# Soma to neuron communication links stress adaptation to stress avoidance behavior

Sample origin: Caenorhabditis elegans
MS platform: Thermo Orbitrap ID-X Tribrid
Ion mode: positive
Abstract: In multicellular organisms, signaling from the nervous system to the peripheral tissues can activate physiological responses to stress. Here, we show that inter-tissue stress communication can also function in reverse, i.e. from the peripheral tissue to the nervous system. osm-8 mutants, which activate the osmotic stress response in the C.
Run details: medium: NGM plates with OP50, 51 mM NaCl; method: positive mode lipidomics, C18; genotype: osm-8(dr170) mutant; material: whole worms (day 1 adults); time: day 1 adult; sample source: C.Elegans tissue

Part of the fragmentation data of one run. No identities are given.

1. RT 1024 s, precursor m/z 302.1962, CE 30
strong (>30%): 57.2156 65.6697 74.2461 199.5592

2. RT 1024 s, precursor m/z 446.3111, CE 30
strong (>30%): 88.1118 102.1279
medium (5-30%): 56.2288 57.7406 77.3842 95.0839

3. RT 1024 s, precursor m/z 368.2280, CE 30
strong (>30%): 52.0697 58.4038 60.1845 77.5936 88.1125 101.5393 123.0802 140.3027

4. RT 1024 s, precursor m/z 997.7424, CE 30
strong (>30%): 300.0843 680.6525 698.6631
medium (5-30%): 104.1378 318.1747 387.1424 587.2871

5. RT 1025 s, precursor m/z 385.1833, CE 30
strong (>30%): 59.0603 88.1118 97.0650 109.0643 124.0862 133.0276 213.9133

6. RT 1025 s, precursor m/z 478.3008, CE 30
strong (>30%): 88.1118
medium (5-30%): 59.0604

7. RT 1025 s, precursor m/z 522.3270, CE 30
strong (>30%): 55.9637 56.0613 88.1120 99.0445 254.1136 303.7206 350.2564

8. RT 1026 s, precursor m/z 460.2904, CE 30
strong (>30%): 88.1119 102.1275 119.0854 159.0656 383.3169
medium (5-30%): 135.0805 312.3873

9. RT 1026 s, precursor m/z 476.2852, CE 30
strong (>30%): 53.9004 59.0602 88.1121 102.1275 111.8821 113.0592 368.7481 387.1022

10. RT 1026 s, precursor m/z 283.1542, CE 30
strong (>30%): 58.8960 63.9979 67.0631 159.9507

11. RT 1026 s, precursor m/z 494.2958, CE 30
strong (>30%): 59.0603 69.0248 88.1120 102.1273 265.3279 357.7711

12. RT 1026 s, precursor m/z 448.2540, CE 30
strong (>30%): 88.1118
medium (5-30%): 59.0604 348.0833 407.0231

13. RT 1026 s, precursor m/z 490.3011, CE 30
strong (>30%): 88.1120
medium (5-30%): 55.9102 59.0605 102.1274

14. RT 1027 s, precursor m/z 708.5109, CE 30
strong (>30%): 495.2655 551.3278 607.3898 663.4553
medium (5-30%): 80.8981 88.1120 179.0779 218.2558 239.9674 254.0038 439.2030 496.2667 552.3337

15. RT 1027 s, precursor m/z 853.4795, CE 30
strong (>30%): 119.0855
medium (5-30%): 375.1669 510.8589 741.3498

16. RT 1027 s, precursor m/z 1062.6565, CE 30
strong (>30%): 119.0856 120.0887
medium (5-30%): 261.4699

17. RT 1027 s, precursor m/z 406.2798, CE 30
strong (>30%): 66.0388 88.1119
medium (5-30%): 58.3574

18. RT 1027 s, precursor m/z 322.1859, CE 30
strong (>30%): 111.0805 113.9853 212.0842 216.2446

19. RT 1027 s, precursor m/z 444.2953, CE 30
strong (>30%): 88.1120 102.1278
medium (5-30%): 146.8932 150.1443

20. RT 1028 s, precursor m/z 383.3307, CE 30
strong (>30%): 88.1125 383.3317
medium (5-30%): 55.3217 56.8820 60.5912

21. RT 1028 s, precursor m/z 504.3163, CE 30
strong (>30%): 88.1120
medium (5-30%): 64.3022 100.7250 102.1276 152.6886 166.0950

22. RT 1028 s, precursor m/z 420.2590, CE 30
strong (>30%): 55.9531 59.0604 65.0872 88.1117 104.9200 195.9168 293.2722

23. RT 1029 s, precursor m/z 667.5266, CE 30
strong (>30%): 667.5330
medium (5-30%): 92.7022 123.4898 126.8713 136.6078 291.0801

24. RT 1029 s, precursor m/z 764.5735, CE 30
strong (>30%): 102.1275
weak (<5%): 92.9361 381.5519

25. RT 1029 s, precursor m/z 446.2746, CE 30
strong (>30%): 88.1119
medium (5-30%): 59.0603 79.9246 102.1281

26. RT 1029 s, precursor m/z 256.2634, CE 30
strong (>30%): 256.2630
medium (5-30%): 119.9932 126.3686 127.5772 166.2362 234.7704

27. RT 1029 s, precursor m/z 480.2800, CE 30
strong (>30%): 88.1118
medium (5-30%): 74.9885 89.1147 101.0595

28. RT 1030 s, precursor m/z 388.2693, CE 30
strong (>30%): 88.1119
medium (5-30%): 59.0602 319.8706 383.0104

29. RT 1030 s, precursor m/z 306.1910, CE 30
strong (>30%): 66.0412 95.8686 113.0594 186.8771

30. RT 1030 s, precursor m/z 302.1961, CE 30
strong (>30%): 94.1015 179.8120 197.2308

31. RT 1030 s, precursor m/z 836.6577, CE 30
strong (>30%): 836.6579
medium (5-30%): 92.9626
weak (<5%): 184.0731 467.7341

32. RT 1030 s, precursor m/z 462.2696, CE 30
strong (>30%): 88.1119 102.1274
medium (5-30%): 59.0603 101.0603

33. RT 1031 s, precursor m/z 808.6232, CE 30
strong (>30%): 121.1022 146.4054 184.0728 184.3150 318.6461 374.4759

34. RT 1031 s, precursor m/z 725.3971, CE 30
strong (>30%): 102.1270
medium (5-30%): 101.0267 238.1889 306.8953 349.1231 387.2044

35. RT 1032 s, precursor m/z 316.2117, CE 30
strong (>30%): 88.1121 102.0909 195.9347 236.1803 252.9185 316.2159

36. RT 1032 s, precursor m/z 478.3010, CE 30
strong (>30%): 88.1119
weak (<5%): 361.8518

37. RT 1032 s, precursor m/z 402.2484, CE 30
strong (>30%): 59.0602 88.1121 102.1275
medium (5-30%): 169.0874

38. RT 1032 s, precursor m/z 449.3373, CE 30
strong (>30%): 59.0603 88.1122
medium (5-30%): 53.7324 63.1022 69.6306 183.7805 267.4100

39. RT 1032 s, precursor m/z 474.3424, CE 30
strong (>30%): 59.0605 88.1116
medium (5-30%): 79.0045 340.8274

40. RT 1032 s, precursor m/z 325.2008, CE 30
strong (>30%): 72.6512 109.4120 123.0807 175.0773 195.8736

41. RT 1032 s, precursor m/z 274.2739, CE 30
strong (>30%): 274.2736
medium (5-30%): 63.9274 211.1325 239.1261

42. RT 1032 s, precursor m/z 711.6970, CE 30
strong (>30%): 88.1120
weak (<5%): 447.0156 532.4728

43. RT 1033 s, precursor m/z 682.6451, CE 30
strong (>30%): 77.0617 88.1120 146.1883 205.9338 305.1614 544.8552

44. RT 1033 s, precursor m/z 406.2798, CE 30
strong (>30%): 56.3046 59.0604 68.4272 84.4082 88.1119 95.0851 121.7498 124.4645 351.6367

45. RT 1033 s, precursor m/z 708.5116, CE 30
strong (>30%): 495.2643 551.3281 607.3898 663.4557
medium (5-30%): 83.0851 93.0365 154.1669 439.1995 442.9367 496.2706 521.8297 552.3303 589.3807

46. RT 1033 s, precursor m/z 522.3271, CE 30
strong (>30%): 59.0603 70.5881 88.1119
medium (5-30%): 76.6253 84.4515 102.0817 148.7115 235.5059

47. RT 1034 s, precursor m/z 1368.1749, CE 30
strong (>30%): 339.2899
medium (5-30%): 406.3098 419.9685 559.5054

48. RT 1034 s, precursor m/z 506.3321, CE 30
strong (>30%): 88.1119
medium (5-30%): 54.3552 64.8278 72.5599 123.0803 201.5463 257.3770 347.5414 353.4490

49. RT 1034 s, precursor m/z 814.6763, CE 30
strong (>30%): 184.0731 250.2527
medium (5-30%): 88.1122 100.1267 238.2532 378.2689 579.8994 616.6028 634.6165 673.6036

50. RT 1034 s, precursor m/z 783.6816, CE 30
strong (>30%): 86.9007 475.9479 479.3406 704.3190

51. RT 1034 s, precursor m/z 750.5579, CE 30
strong (>30%): 88.1119

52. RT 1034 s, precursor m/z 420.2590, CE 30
strong (>30%): 52.9553 56.0533 59.0603 78.9555 88.1118 110.9997 176.1393

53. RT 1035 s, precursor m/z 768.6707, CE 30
strong (>30%): 113.8521 164.0093 185.2287 401.2858 589.0696 763.3740

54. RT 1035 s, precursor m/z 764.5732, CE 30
strong (>30%): 102.1275
medium (5-30%): 103.8202 146.4379 356.0862 489.8382

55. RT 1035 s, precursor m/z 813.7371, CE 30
strong (>30%): 88.1119 184.0742 250.2530 672.5994
medium (5-30%): 263.8658 302.7888

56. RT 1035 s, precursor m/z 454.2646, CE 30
strong (>30%): 79.1099 88.1121 186.9876 344.1960

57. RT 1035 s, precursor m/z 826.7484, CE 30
strong (>30%): 102.1273
medium (5-30%): 184.0735 202.1083 368.3518 421.0864 575.6233 679.9545

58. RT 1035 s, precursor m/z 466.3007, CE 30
strong (>30%): 72.9623 74.9968 78.8585 88.1123

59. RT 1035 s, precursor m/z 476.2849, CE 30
strong (>30%): 50.9329 74.0966 88.1119 102.1280 103.9313 135.9272 223.1706

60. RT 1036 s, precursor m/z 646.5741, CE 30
strong (>30%): 646.5737
weak (<5%): 88.1118
